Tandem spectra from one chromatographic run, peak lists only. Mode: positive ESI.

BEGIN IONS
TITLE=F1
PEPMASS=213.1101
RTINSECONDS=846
94.8618 6
97.1019 7
106.0689 7
130.0864 12
131.0876 4
170.1863 4
174.0936 4
195.1401 5
213.1095 100
END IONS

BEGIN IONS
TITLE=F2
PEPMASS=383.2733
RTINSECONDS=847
87.0423 9
183.0521 9
216.9120 14
217.0802 5
298.3293 13
315.9987 7
327.1438 7
338.3430 9
365.2933 6
381.1544 6
381.2115 5
381.2936 7
383.2778 100
END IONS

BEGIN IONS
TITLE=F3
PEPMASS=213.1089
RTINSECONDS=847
75.0515 6
97.1001 5
130.0627 7
130.0839 10
172.0842 4
173.0706 6
213.1087 100
END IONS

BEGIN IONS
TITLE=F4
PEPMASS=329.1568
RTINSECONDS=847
90.9762 11
111.0409 4
118.9613 4
158.9588 3
159.9974 3
169.0882 7
184.8761 3
190.9691 2
238.8854 4
240.8736 4
245.8807 4
263.8892 7
265.1732 4
271.1126 4
281.9031 4
310.2118 4
327.1253 3
327.1667 3
329.1562 100
END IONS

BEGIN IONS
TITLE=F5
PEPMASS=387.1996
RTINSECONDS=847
90.9752 7
130.0904 7
184.8938 3
195.0995 4
216.9199 6
218.0209 6
252.1063 4
283.1395 3
294.2746 3
304.7833 3
321.2383 2
326.8707 4
341.1911 18
343.0290 4
346.0160 7
373.7324 5
383.2582 7
384.2781 4
384.3810 3
385.1963 10
385.2537 52
387.1986 100
END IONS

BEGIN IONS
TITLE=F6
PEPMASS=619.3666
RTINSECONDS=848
87.0444 4
97.0654 4
115.9637 5
229.9191 4
243.0481 3
245.9438 4
289.9359 5
310.3015 3
327.3444 4
397.0509 4
449.9304 4
469.3224 3
473.0502 3
476.9866 4
509.1862 4
516.3170 6
573.3558 5
574.3171 3
574.3627 5
616.4567 4
617.4147 27
619.3654 100
END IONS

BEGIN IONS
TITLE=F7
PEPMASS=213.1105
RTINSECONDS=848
130.0921 21
145.0425 8
156.0876 9
161.1067 6
197.1124 8
213.1110 100
END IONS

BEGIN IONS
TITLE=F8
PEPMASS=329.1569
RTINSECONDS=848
90.9757 18
91.0533 5
212.8774 5
219.1761 6
230.8712 6
253.9000 5
258.8909 5
260.9270 6
261.1490 7
262.9212 3
271.1134 4
281.8995 8
283.1566 19
283.9135 6
284.1470 7
301.8808 4
327.1191 6
327.2030 8
327.3845 4
329.1606 100
END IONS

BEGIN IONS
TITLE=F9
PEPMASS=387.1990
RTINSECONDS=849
80.9486 5
178.9676 2
193.0818 3
205.1198 3
207.0296 2
283.1528 3
299.1407 2
314.8484 2
341.1797 8
348.9602 3
357.8593 2
384.9824 3
385.1917 4
385.2574 19
387.1983 100
END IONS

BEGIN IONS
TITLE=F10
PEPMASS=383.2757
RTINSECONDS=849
87.0452 5
123.0380 5
133.9757 4
185.1880 6
203.1131 7
213.1041 7
218.9172 6
246.9782 10
253.0839 4
269.1415 4
274.0606 6
338.3338 4
341.2060 8
367.2200 6
381.1663 4
381.2119 6
381.3542 6
383.2783 100
END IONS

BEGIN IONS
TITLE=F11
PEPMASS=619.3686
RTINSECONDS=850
87.0420 4
101.0734 3
185.9481 4
190.9000 4
198.0794 3
212.1092 6
284.9185 6
311.2464 3
316.8423 5
328.1900 4
393.9631 6
431.0302 4
469.3145 4
473.2714 4
515.2534 4
559.5013 4
573.3583 14
574.3514 12
616.5806 11
616.9276 8
617.4181 25
619.3667 100
END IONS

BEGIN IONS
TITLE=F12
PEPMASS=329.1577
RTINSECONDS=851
80.9486 8
90.9734 10
130.0906 6
158.9301 5
210.0874 4
217.0546 6
230.8878 6
263.8981 3
264.8800 5
283.1509 13
286.9907 5
310.2749 5
327.0134 4
327.1544 4
327.2203 3
329.1565 100
END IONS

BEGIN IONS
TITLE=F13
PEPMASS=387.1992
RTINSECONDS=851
119.0848 4
184.8935 3
213.1292 3
256.9646 2
259.0978 5
260.9761 3
283.1554 3
296.1775 4
341.1963 13
372.2399 2
383.9658 2
385.1146 3
385.1429 2
385.1968 5
385.2536 35
387.2005 100
END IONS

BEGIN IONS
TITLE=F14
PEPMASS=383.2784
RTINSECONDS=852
80.9842 7
87.0450 10
103.0390 4
128.9535 7
144.1009 5
161.1137 5
184.0546 7
202.0397 4
203.1302 5
262.1724 6
267.1235 5
312.3817 4
314.2184 6
335.9016 4
336.0837 6
338.2495 8
339.3487 5
341.1888 7
352.0988 6
381.2629 5
381.3719 6
383.2762 100
END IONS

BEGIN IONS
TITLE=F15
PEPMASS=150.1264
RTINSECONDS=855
80.9466 11
82.9440 4
91.0503 6
110.0730 6
121.0754 5
134.0719 9
134.0974 6
150.1275 100
END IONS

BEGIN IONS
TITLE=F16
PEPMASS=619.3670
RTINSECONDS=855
119.0899 5
226.9637 5
228.9094 4
252.8838 4
321.2340 5
322.1497 4
393.9603 5
457.2766 4
515.3109 6
531.3217 5
540.0033 4
559.5302 5
573.3671 13
574.3541 4
578.9780 6
615.5582 4
616.5821 6
617.4095 18
617.4827 4
617.6001 4
617.8372 4
619.3711 100
END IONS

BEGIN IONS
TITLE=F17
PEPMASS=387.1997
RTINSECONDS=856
115.9635 3
229.8189 7
231.1213 4
282.8192 4
317.2175 3
317.9013 3
319.0019 3
325.0765 3
339.2052 3
341.1883 9
343.1872 6
347.2504 4
385.0770 3
385.1556 3
385.2567 64
385.2978 17
387.1978 100
END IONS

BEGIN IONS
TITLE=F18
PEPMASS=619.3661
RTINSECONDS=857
82.9476 6
99.0799 4
226.9729 6
243.9383 4
246.9225 8
257.1497 5
258.2855 8
262.8710 5
286.9790 5
463.2842 6
475.2722 5
476.3318 7
516.3300 6
528.5127 4
571.4858 4
573.3631 26
574.4036 6
582.3730 9
587.2766 5
617.4052 16
617.6182 4
619.3643 100
END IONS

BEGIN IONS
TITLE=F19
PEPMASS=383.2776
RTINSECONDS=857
80.9468 6
87.0423 6
101.0589 7
145.0846 6
151.0755 8
190.8999 6
195.1089 5
195.9606 5
213.0302 4
216.9223 5
225.0736 6
269.8492 6
336.2730 5
338.3398 6
339.2308 5
345.1271 4
381.1850 8
381.2635 7
383.2744 100
END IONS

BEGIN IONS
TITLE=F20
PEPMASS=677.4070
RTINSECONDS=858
268.1749 5
299.1416 4
376.2721 6
380.3870 4
398.9875 5
416.2774 5
472.8010 4
475.2967 4
573.3525 16
597.9681 4
602.8647 3
607.3769 6
610.9438 3
615.0609 4
619.4480 4
631.4126 7
632.4149 6
640.9215 4
674.6497 4
675.4511 18
675.8616 4
677.4114 100
END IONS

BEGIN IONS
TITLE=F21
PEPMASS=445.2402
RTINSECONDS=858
89.0548 6
184.9737 3
191.0268 3
206.8725 3
208.8920 4
225.0819 3
238.9511 4
275.0238 3
285.2548 3
291.1405 4
336.9482 3
341.1949 3
342.3242 4
392.9655 3
399.2294 13
401.3345 4
404.2833 2
443.0179 4
443.2012 2
443.2905 10
443.3224 8
445.2398 100
END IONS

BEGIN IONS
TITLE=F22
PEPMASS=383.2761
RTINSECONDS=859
87.0461 4
140.0102 3
154.0011 5
221.1126 4
235.9709 4
251.0066 4
267.0975 4
277.1497 4
303.2962 4
314.9879 2
318.1352 5
329.1434 5
336.9803 4
338.3362 7
378.7509 2
381.2575 6
383.2739 100
END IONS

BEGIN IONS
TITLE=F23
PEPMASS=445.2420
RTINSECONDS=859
80.9464 4
90.9736 7
153.0247 4
155.0659 5
184.0624 2
216.9210 3
276.9529 4
276.9875 5
295.1849 2
305.1376 3
320.9493 2
341.2047 3
349.2280 3
354.1237 3
357.1737 3
399.2320 11
404.9107 3
417.8448 4
427.2107 3
427.3406 7
443.2978 14
445.2393 100
END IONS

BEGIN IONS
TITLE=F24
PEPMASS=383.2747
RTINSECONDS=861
80.9459 5
87.0420 10
90.9752 9
199.0303 5
216.9228 18
249.0733 8
326.1919 4
335.1766 7
341.1939 4
355.2673 7
363.2189 6
365.1973 5
374.1197 9
381.1279 5
381.2395 8
383.2740 100
END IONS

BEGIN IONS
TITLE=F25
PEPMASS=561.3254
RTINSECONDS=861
90.9744 3
282.2814 15
283.2794 3
299.2975 5
300.3115 5
307.1521 4
310.3047 9
433.2973 4
457.2778 4
471.3210 3
515.3275 8
516.3124 3
517.0267 3
520.2567 3
554.5652 4
558.9902 3
559.0800 4
559.2777 4
559.3765 86
559.5182 29
559.6976 3
561.3253 100
END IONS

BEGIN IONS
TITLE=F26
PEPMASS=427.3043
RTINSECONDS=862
89.0595 5
90.9760 4
149.0934 4
162.9943 5
184.8909 7
243.1102 4
289.2119 3
294.0497 5
341.1906 4
362.9298 3
384.2044 4
385.2238 4
386.9739 3
387.2310 3
389.3580 5
392.9614 6
411.2633 3
425.2163 3
425.2845 7
425.3307 4
425.3608 3
427.3035 100
END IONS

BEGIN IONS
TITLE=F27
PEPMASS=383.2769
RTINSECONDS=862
80.9472 7
87.0437 7
188.9146 6
216.9180 8
223.1027 3
245.0856 8
319.2711 7
335.1040 5
338.3181 6
341.2004 5
381.1894 4
381.2997 19
383.2809 100
END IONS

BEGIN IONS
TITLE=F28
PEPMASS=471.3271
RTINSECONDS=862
133.9737 5
150.1857 5
175.7921 5
176.9962 4
379.1926 4
379.3076 4
394.2785 5
400.9178 3
401.2577 3
407.2511 3
427.2544 3
429.7313 4
451.9805 3
468.3158 4
469.3354 14
471.3307 100
END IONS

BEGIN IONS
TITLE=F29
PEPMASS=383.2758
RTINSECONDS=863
87.0445 8
176.9845 11
186.0204 5
203.1268 7
216.9199 5
219.0813 5
296.0447 4
312.0919 9
336.2769 8
339.3416 5
340.1980 6
341.1987 5
343.9872 5
344.9976 4
350.1293 4
365.2231 10
366.9747 4
381.1292 6
381.2835 7
383.2772 100
END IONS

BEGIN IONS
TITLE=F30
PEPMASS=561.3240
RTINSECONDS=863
85.1028 5
95.0593 4
116.8448 5
175.0029 5
192.1013 5
200.9539 4
202.9999 5
281.3081 4
282.2778 8
310.3126 9
311.3148 7
515.3181 20
516.3306 4
519.2601 4
558.2694 6
558.3784 4
558.7750 5
559.3026 9
559.3759 100
559.4548 4
559.5132 46
561.3271 98
END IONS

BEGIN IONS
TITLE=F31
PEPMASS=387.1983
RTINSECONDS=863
80.9471 5
117.9682 4
135.0056 4
173.0597 4
216.9171 8
221.9927 3
284.1493 5
319.1474 7
320.8478 3
320.9722 3
329.1521 4
341.1994 9
344.1816 4
345.2774 3
369.2811 2
385.1765 4
385.2561 57
387.1978 100
END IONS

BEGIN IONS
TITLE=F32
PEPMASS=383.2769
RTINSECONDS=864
80.9474 6
81.0690 5
168.0740 6
185.8887 9
216.9281 17
230.1240 4
307.1484 7
311.1869 4
327.2203 4
330.1946 8
338.3104 4
340.0539 4
341.2014 11
341.7566 4
376.9877 5
381.0372 4
381.1814 8
381.2567 9
381.2977 5
383.2802 100
END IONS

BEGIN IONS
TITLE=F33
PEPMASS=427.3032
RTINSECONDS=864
87.0441 9
115.8361 4
158.9462 6
226.9502 4
228.9915 3
229.1362 5
259.1632 3
321.3159 6
322.9669 3
357.2679 4
362.9239 4
379.8791 4
382.2549 3
382.8625 4
385.2049 4
385.2431 5
386.9661 3
423.0475 2
425.2881 4
425.3265 7
427.3021 100
END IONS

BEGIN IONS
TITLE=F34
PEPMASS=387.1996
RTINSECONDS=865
80.9481 3
82.9465 6
115.9623 5
138.9307 5
140.0671 4
164.9284 3
172.7963 3
176.0665 3
180.1637 6
184.9778 3
205.9151 3
259.0880 4
280.0284 4
341.1913 7
342.2091 5
344.2491 3
384.9618 2
385.0360 2
385.2540 35
385.2894 19
387.1962 100
END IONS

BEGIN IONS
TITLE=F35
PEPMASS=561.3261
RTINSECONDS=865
90.9733 8
91.9936 3
156.0981 4
158.9819 4
226.9451 6
282.2599 7
283.2835 5
299.1564 4
299.2867 5
299.3166 6
486.3121 3
515.3227 8
559.3818 100
559.4533 6
559.5170 49
561.3240 77
END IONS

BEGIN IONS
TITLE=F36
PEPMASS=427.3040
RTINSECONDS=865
82.9489 4
90.9761 3
101.0697 3
158.9676 4
216.1234 3
295.1142 3
320.3047 3
327.2266 3
338.3399 3
357.9909 3
366.1998 5
380.8101 3
386.2284 4
404.1166 3
425.1683 5
425.2212 4
425.3569 3
427.3037 100
END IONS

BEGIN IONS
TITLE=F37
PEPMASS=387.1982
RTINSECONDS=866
90.0559 3
90.9754 5
104.9942 4
193.1571 4
197.1160 4
218.9109 2
257.1150 3
283.1531 2
289.1691 2
291.8746 2
299.1589 2
316.9778 3
320.9485 3
322.9096 3
341.1963 4
342.1934 3
369.1744 3
383.3542 2
385.1710 2
385.2562 38
387.2000 100
END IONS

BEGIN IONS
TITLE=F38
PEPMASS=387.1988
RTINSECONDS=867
82.9477 5
90.9704 3
176.9760 4
217.9287 4
218.9145 2
246.9896 3
279.1430 2
287.3242 3
295.1916 5
297.2915 3
304.9521 3
308.9564 3
319.2332 1
319.9915 3
341.1874 4
344.9422 2
374.3120 4
383.8323 3
384.9511 2
385.1277 2
385.2559 43
387.1997 100
END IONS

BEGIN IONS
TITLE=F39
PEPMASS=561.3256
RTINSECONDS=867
150.9735 3
177.0136 4
278.2485 4
281.2926 3
282.2830 11
310.3052 5
357.1885 5
411.2730 4
418.2901 5
429.2073 3
439.0520 4
470.2807 4
490.8509 4
504.9261 5
515.2705 6
515.3283 10
516.3197 4
553.9387 3
559.2872 4
559.3818 92
559.5209 52
561.3253 100
END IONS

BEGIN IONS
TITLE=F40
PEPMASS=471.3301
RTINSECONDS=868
198.8485 2
201.0184 3
294.3074 3
301.1759 2
368.9150 5
370.2546 4
400.9107 2
405.2634 4
428.9306 3
468.3484 3
468.9969 2
469.1861 2
469.3132 3
471.3291 100
END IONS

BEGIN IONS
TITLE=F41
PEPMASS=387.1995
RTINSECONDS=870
80.9496 9
82.9372 4
90.9798 8
129.0903 7
184.9761 5
189.0900 7
190.9701 5
213.1238 7
218.9175 4
222.9840 6
240.9670 5
288.1251 4
300.1292 5
320.8313 5
339.3326 6
342.1914 5
347.1461 5
367.1213 5
371.2644 4
385.2512 59
385.3006 7
387.2023 100
END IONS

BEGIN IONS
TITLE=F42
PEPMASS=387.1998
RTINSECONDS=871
123.0512 6
184.8818 5
204.9140 4
216.9189 7
218.9386 8
226.9483 5
259.0776 6
268.0535 4
269.1437 5
296.1819 4
318.9825 6
320.8548 3
337.0018 3
339.3434 6
341.1873 12
342.2110 6
345.0571 5
384.2679 4
385.1985 6
385.2492 38
385.2913 17
387.1986 100
END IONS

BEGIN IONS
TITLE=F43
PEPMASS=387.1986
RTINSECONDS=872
80.9503 9
127.1114 7
128.9514 4
132.9606 5
158.9659 4
162.9946 6
184.8894 8
216.9188 7
218.9196 6
248.2019 4
283.1495 5
299.0555 7
339.3451 6
341.1915 18
346.9825 6
356.1942 4
368.4340 5
385.0335 5
385.1883 7
385.2585 59
385.2955 12
387.1940 100
END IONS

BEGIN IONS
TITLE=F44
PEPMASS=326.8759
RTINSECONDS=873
80.9475 28
90.9813 66
116.9710 18
151.1452 14
158.9625 100
190.9033 17
216.9238 36
242.0326 17
251.9120 21
261.8987 25
264.8298 19
279.9046 10
279.9453 16
280.9915 22
283.2725 23
284.1674 20
284.3217 21
325.1261 31
325.2185 16
325.3261 21
325.3632 19
END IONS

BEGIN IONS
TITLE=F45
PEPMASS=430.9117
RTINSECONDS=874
90.9749 36
104.9939 8
157.0117 8
158.9632 30
224.8848 7
226.9509 100
235.9887 6
261.9471 6
283.1300 7
294.9392 12
316.9327 6
341.2420 10
361.9569 10
362.9264 22
363.7886 7
371.8240 6
373.2276 5
396.9660 6
410.3646 8
428.2376 8
428.3012 27
429.2831 49
END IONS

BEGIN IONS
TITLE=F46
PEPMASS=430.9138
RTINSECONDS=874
87.0539 4
90.9746 26
132.9901 4
158.9637 26
188.9281 3
220.9603 4
226.9513 100
231.0698 4
260.9408 4
263.0013 4
264.8671 5
284.9554 3
362.8955 5
362.9366 9
364.9961 4
388.8521 10
389.8132 5
428.2378 5
428.3094 15
428.4006 3
429.2855 32
429.3308 7
END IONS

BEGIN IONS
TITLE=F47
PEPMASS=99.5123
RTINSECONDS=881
78.9998 5
87.0077 4
88.0045 21
89.0002 4
96.0097 8
97.0096 100
98.0084 9
END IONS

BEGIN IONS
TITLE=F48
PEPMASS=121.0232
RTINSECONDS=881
78.9306 28
84.9590 34
89.0012 26
89.9512 22
92.8990 21
93.9761 29
95.0611 37
96.9401 30
97.0085 83
98.9383 15
100.0164 48
109.0143 74
110.0163 100
111.0194 62
111.9715 28
114.9782 19
115.9583 30
116.9514 16
116.9754 46
118.0181 30
118.9662 78
119.0226 24
END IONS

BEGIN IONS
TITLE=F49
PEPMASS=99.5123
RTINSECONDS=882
87.0042 9
88.0038 31
96.0081 12
97.0095 100
98.0089 18
END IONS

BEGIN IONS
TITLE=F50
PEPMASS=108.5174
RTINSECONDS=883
78.0005 7
80.9428 3
86.0049 8
87.0039 100
87.9992 3
90.9450 3
95.0119 11
96.0090 74
97.0092 5
98.0138 47
99.8874 3
99.9429 3
105.0141 10
106.0132 18
107.0140 4
END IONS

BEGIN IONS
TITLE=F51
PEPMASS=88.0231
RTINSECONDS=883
74.9394 41
78.9979 87
85.9925 100
86.0244 68
END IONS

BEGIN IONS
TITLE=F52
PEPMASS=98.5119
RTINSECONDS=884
77.9987 6
86.0070 12
87.0036 89
88.0037 12
90.0071 4
90.9473 12
95.0107 12
96.0089 100
97.0106 43
END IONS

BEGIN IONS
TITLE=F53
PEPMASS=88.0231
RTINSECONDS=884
74.9384 16
77.0064 7
77.9992 14
86.0064 100
END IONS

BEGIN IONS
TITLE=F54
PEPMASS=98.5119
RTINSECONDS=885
78.0011 6
86.0056 4
87.0039 79
88.0043 6
90.9464 5
95.0114 4
96.0091 100
97.0107 11
END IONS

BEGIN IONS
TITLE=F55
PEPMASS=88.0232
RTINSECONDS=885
76.9992 5
77.9987 11
82.0035 5
82.9966 6
86.0049 100
END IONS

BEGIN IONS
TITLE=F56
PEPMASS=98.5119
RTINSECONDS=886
77.9977 6
86.0076 6
87.0041 89
90.9475 6
95.0115 6
96.0090 100
97.0105 5
END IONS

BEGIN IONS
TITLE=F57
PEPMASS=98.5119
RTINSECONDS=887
86.0062 5
87.0042 97
90.9465 3
95.0122 5
96.0095 100
97.0094 7
END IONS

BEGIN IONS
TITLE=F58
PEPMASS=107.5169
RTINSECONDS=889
85.9370 11
85.9851 14
86.0058 100
87.0052 42
88.9499 15
90.9489 9
95.0110 83
96.0057 36
97.9525 25
98.0129 19
104.0186 15
END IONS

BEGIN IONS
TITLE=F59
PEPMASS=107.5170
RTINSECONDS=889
76.9999 18
86.0053 91
87.0069 17
95.0117 100
96.0095 53
96.9613 10
97.0076 19
97.9507 28
99.0126 15
END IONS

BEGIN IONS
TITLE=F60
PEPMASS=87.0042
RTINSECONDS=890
86.0052 33
86.5060 24
87.0050 100
END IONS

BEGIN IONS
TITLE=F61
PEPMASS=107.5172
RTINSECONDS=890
86.0059 100
88.9479 23
93.0043 12
93.0209 40
95.0120 54
96.0104 35
97.9515 12
99.0009 9
100.0020 14
100.9712 12
102.9487 12
105.0124 14
END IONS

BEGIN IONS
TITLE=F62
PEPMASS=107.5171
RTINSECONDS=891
85.0068 25
86.0049 47
86.9861 13
88.9505 7
93.0221 32
94.0083 19
95.0115 100
96.0044 35
98.0127 19
98.0967 13
104.0188 16
104.0370 13
END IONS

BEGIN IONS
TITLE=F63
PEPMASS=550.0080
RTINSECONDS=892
115.9597 15
133.9671 8
470.9944 4
525.9929 5
526.5004 4
526.9927 100
527.4969 26
527.9923 12
528.9942 6
536.9983 10
537.5015 3
538.0026 4
538.4996 14
538.9996 4
539.4974 3
END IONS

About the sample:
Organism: Mus musculus
Mass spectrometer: maXis
Sample: material: fluid; treatment: saline, no Streptococcus
Title: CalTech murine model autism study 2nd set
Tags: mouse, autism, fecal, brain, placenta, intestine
